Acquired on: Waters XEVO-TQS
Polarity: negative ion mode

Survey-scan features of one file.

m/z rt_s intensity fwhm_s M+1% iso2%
150.957 296 3.4e6 74 - -
204.287 296 3.0e6 24 - -
478.147 296 2.8e6 18 - -
150.573 296 2.6e6 11 - -
128.037 296 2.2e6 32 - -
175.093 296 2.0e6 13 - -
255.886 296 1.9e6 84 - -
450.942 296 1.8e6 11 - -
292.761 296 1.8e6 29 - -
123.747 299 7.6e6 90 - -
212.737 299 7.0e6 87 - -
212.481 299 6.4e6 61 - -
324.769 299 5.8e6 21 - -
126.116 299 5.8e6 92 - -
200.829 299 5.0e6 76 - -
200.894 299 5.0e6 87 - -
201.278 299 3.5e6 132 - -
206.271 299 3.1e6 58 - -
478.275 299 2.8e6 24 - -
200.509 299 2.4e6 69 - -
477.763 299 2.4e6 95 - -
127.845 299 2.3e6 69 - -
292.825 299 1.7e6 32 - -
125.860 302 6.7e6 111 - -
179.254 302 5.9e6 37 - -
178.806 302 5.8e6 34 - -
125.668 302 5.4e6 97 - -
201.086 302 5.1e6 76 - -
325.345 302 5.1e6 55 - -
125.476 302 4.9e6 55 - -
450.302 302 3.8e6 100 - -
449.917 302 3.6e6 119 - -
217.411 302 3.3e6 84 - -
126.244 302 3.1e6 24 - -
207.488 302 2.9e6 90 - -
478.211 302 2.7e6 45 - -
151.341 302 2.3e6 21 - -
116.320 302 2.2e6 95 - -
292.889 302 2.1e6 16 - -
297.242 302 1.7e6 24 - -
203.134 302 1.6e6 29 - -
123.555 304 7.3e6 69 - -
214.658 304 6.6e6 124 - -
213.057 304 5.1e6 90 - -
311.005 304 5.1e6 132 - -
325.025 304 5.0e6 34 - -
254.606 304 4.4e6 40 - -
216.322 304 3.9e6 24 - -
283.798 304 3.5e6 45 - -
294.361 304 2.3e6 87 - -
256.847 304 2.2e6 24 - -
125.732 307 6.4e6 79 - -
216.386 307 6.3e6 29 - -
200.765 307 5.0e6 58 - -
200.701 307 4.7e6 45 - -
146.603 307 3.4e6 13 - -
207.424 307 2.8e6 24 - -
294.809 307 2.6e6 97 - -
292.441 307 1.8e6 24 - -
294.297 307 1.8e6 32 - -
127.588 307 1.6e6 16 - -
304.028 307 1.6e6 21 - -
295.065 307 1.4e6 24 - -
205.375 309 6.6e6 161 - -
178.614 309 4.7e6 100 - -
449.661 309 3.7e6 32 - -
178.486 309 3.2e6 32 - -
283.734 309 3.0e6 45 - -
256.398 309 2.8e6 87 - -
284.182 309 2.8e6 40 - -
478.083 309 2.7e6 103 - -
256.462 309 2.0e6 50 - -
202.046 309 1.7e6 18 - -
312.862 309 1.6e6 24 - -
305.948 309 1.4e6 29 - -
301.275 309 1.4e6 13 - -
126.052 312 7.6e6 71 - -
125.540 312 4.8e6 47 - -
124.195 312 4.7e6 84 - -
450.366 312 4.3e6 37 - -
312.158 312 3.2e6 37 - -
451.134 312 3.1e6 21 - -
284.118 312 3.1e6 37 - -
150.637 312 2.8e6 92 - -
223.685 312 2.5e6 58 - -
312.798 312 2.5e6 58 - -
312.414 312 2.3e6 24 - -
339.493 312 2.2e6 26 - -
203.326 315 6.4e6 174 - -
125.604 315 5.8e6 76 - -
126.180 315 3.8e6 82 - -
200.637 315 3.8e6 79 - -
179.382 315 3.2e6 66 - -
284.054 315 3.1e6 18 - -
449.853 315 2.8e6 66 - -
244.619 315 2.4e6 11 - -
451.070 315 2.2e6 45 - -
284.566 315 1.9e6 26 - -
245.131 317 5.8e6 11 - -
124.131 317 5.4e6 84 - -
